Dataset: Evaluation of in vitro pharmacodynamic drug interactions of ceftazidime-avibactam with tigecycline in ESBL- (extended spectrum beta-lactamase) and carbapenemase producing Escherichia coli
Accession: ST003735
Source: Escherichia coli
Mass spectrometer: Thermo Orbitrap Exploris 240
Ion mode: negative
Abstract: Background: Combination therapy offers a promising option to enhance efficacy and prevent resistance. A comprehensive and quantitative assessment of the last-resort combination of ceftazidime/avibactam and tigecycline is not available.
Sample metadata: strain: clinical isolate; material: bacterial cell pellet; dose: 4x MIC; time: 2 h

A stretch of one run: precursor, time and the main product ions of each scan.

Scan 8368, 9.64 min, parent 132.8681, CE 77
(59.499,3)
(78.723,2)
(115.921,3)
(120.554,2)
(132.868,100)

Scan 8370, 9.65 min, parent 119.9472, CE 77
(48.489,5)
(61.988,100)
(70.796,4)
(119.947,4)

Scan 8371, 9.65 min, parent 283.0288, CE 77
(51.327,30)
(59.014,100)
(79.630,29)
(201.025,77)
(269.395,30)

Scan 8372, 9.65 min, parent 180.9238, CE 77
(44.037,19)
(45.787,18)
(48.192,19)
(59.753,16)
(60.335,17)
(83.025,100)
(160.787,22)
(180.925,27)

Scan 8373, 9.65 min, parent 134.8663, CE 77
(105.830,3)
(134.865,100)

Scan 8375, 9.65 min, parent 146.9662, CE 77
(45.994,4)
(61.988,100)

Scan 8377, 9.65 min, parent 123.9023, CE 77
(43.617,3)
(45.379,4)
(55.564,4)
(62.822,4)
(64.809,3)
(72.248,4)
(74.190,3)
(74.360,4)
(104.574,4)
(123.902,100)

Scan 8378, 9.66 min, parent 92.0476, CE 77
(55.113,13)
(65.015,19)
(83.279,14)
(92.048,100)

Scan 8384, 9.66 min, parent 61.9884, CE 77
(45.994,7)
(61.989,100)

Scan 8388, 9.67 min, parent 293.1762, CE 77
(75.966,10)
(220.147,59)
(221.156,100)
(236.107,74)
(274.880,11)

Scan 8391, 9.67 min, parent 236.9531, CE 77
(59.014,13)
(99.926,29)
(109.987,11)
(116.929,100)
(209.001,11)
(224.804,11)

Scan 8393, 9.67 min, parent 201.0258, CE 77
(56.995,2)
(59.014,100)
(157.036,7)
(201.026,7)

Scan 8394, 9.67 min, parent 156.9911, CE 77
(55.893,5)
(59.014,100)
(112.923,7)

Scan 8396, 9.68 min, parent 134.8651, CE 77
(43.986,2)
(55.020,3)
(121.835,2)
(134.866,100)

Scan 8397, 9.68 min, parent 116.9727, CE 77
(48.017,11)
(62.067,12)
(99.926,100)

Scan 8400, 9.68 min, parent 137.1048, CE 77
(53.991,11)
(76.971,11)
(106.047,11)
(137.105,100)

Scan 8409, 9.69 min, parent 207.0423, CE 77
(57.968,9)
(61.989,100)
(65.033,9)
(68.894,8)
(83.928,9)
(89.075,9)
(98.110,8)
(126.022,10)
(156.190,9)
(156.841,10)
(169.190,8)
(180.037,10)
(181.821,9)
(200.022,9)

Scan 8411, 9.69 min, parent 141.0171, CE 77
(59.014,100)

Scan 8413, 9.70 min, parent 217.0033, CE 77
(59.014,100)
(92.004,4)
(174.993,26)
(217.004,8)

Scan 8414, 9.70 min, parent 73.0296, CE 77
(72.161,6)
(73.030,100)

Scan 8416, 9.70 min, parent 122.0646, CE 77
(50.076,11)
(61.988,60)
(76.032,100)
(122.064,12)

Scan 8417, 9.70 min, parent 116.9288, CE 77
(55.039,5)
(99.926,37)
(105.691,5)
(116.929,100)

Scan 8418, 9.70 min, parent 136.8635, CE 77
(45.917,8)
(76.970,10)
(136.863,100)

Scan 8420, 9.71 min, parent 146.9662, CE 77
(45.994,4)
(61.988,100)
(146.966,1)

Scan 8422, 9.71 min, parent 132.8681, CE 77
(55.065,2)
(91.020,2)
(103.065,3)
(132.868,100)

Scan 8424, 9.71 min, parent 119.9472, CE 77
(41.769,6)
(45.994,6)
(61.988,100)
(88.541,5)

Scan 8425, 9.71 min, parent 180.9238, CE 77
(83.025,100)
(85.936,16)
(95.002,16)
(97.098,17)

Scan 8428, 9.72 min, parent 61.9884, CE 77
(45.994,7)
(61.988,100)

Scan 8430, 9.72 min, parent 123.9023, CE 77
(56.019,5)
(57.206,6)
(63.604,5)
(81.717,6)
(84.829,5)
(105.770,5)
(108.730,5)
(123.902,100)

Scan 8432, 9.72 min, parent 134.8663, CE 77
(42.683,2)
(46.532,2)
(50.165,2)
(67.467,2)
(134.866,100)
